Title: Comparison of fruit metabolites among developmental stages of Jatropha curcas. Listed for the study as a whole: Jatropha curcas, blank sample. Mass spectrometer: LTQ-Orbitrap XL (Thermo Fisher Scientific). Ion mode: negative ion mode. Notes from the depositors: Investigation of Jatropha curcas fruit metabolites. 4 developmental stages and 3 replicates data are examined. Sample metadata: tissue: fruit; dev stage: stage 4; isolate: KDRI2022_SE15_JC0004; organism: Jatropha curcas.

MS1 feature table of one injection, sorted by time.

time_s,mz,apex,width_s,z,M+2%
428,132.999,8.4e4,18,-,-
429,362.996,3.3e5,14,-,-
429,611.143,3.0e5,13,1,-
429,313.077,2.4e5,35,-,-
429,635.166,7.8e4,11,-,-
431,133.009,4.2e5,11,-,-
431,133.020,4.0e5,13,-,-
431,202.035,3.1e5,8,-,-
431,133.021,2.6e5,13,-,-
431,275.021,2.4e5,14,-,-
431,132.992,1.3e5,19,-,-
431,133.036,1.3e5,16,-,-
431,259.057,1.2e5,8,-,-
431,132.969,9.0e4,13,-,-
431,133.031,8.3e4,14,-,-
433,319.947,1.2e5,15,-,-
434,464.140,2.2e5,10,1,-
434,395.093,1.6e5,10,-,-
434,215.032,1.1e5,35,-,-
434,114.999,1.1e5,10,-,-
436,132.991,9.0e4,14,-,-
437,230.991,2.8e5,43,-,-
437,225.057,7.6e4,11,-,-
439,209.066,1.7e5,37,-,-
441,360.033,2.9e5,13,-,-
441,556.069,1.3e5,22,-,-
441,1007.270,9.1e4,21,-,-
442,322.077,7.3e5,13,1,-
442,195.051,1.9e5,37,-,-
442,218.067,1.7e5,12,-,-
442,530.171,8.1e4,12,-,-
444,101.024,5.5e5,35,-,-
444,344.986,2.6e5,18,-,-
444,114.998,1.0e5,33,-,-
444,316.991,9.5e4,15,-,-
446,103.004,4.0e5,12,-,-
446,384.093,3.5e5,22,-,-
446,647.106,1.2e5,27,-,-
447,307.030,1.5e5,20,-,-
447,505.987,1.3e5,48,-,-
